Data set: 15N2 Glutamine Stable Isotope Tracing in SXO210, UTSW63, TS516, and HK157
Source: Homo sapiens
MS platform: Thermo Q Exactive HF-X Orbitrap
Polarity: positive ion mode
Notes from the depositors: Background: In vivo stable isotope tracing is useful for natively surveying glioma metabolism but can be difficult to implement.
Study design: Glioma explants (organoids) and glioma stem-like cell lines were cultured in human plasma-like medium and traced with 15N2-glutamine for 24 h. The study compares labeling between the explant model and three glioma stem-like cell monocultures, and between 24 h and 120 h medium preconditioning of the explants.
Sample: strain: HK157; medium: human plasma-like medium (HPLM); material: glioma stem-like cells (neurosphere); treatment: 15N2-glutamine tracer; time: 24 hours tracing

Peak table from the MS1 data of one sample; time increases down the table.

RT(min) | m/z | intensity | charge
15.49 | 231.062 | 1.0e5 | -
15.49 | 322.076 | 1.0e5 | -
15.49 | 298.098 | 1.0e5 | -
15.49 | 359.027 | 8.7e4 | -
15.49 | 198.984 | 8.4e4 | -
15.49 | 222.984 | 8.2e4 | -
15.49 | 358.065 | 7.3e4 | -
15.49 | 197.016 | 7.1e4 | -
15.49 | 180.974 | 6.7e4 | -
15.49 | 85.028 | 6.6e4 | -
15.49 | 121.064 | 6.5e4 | -
15.49 | 85.065 | 4.9e4 | -
15.49 | 251.053 | 4.8e4 | -
15.49 | 350.014 | 4.7e4 | -
15.49 | 107.085 | 4.6e4 | -
15.49 | 295.010 | 4.6e4 | -
15.49 | 127.111 | 4.5e4 | -
15.49 | 251.094 | 4.3e4 | -
15.49 | 312.943 | 3.8e4 | -
15.49 | 317.941 | 3.8e4 | -
15.49 | 137.059 | 3.7e4 | -
15.49 | 111.055 | 3.3e4 | -
15.51 | 431.084 | 3.1e5 | -
15.51 | 296.106 | 2.9e5 | -
15.51 | 88.075 | 2.4e5 | -
15.51 | 224.062 | 2.2e5 | -
15.51 | 283.047 | 2.0e5 | -
15.51 | 313.142 | 1.5e5 | -
15.51 | 233.967 | 1.4e5 | -
15.51 | 131.081 | 1.4e5 | -
15.51 | 318.937 | 1.4e5 | -
15.51 | 93.021 | 1.1e5 | -
15.51 | 449.113 | 8.5e4 | -
15.51 | 214.090 | 7.6e4 | -
15.51 | 508.001 | 6.9e4 | -
15.51 | 90.055 | 6.7e4 | -
15.51 | 130.086 | 6.4e4 | -
15.51 | 295.196 | 5.3e4 | -
15.51 | 167.055 | 5.3e4 | -
15.51 | 112.050 | 5.2e4 | -
15.51 | 127.075 | 4.4e4 | -
15.51 | 115.072 | 4.3e4 | -
15.51 | 263.087 | 3.9e4 | -
15.51 | 210.014 | 2.7e4 | -
15.53 | 120.023 | 2.0e5 | -
15.53 | 204.055 | 1.6e5 | -
15.53 | 187.037 | 1.4e5 | -
15.53 | 73.047 | 1.2e5 | -
15.53 | 98.975 | 9.2e4 | -
15.53 | 215.015 | 6.4e4 | -
15.53 | 282.054 | 4.2e4 | -
15.53 | 412.887 | 3.8e4 | -
15.53 | 253.043 | 3.4e4 | -
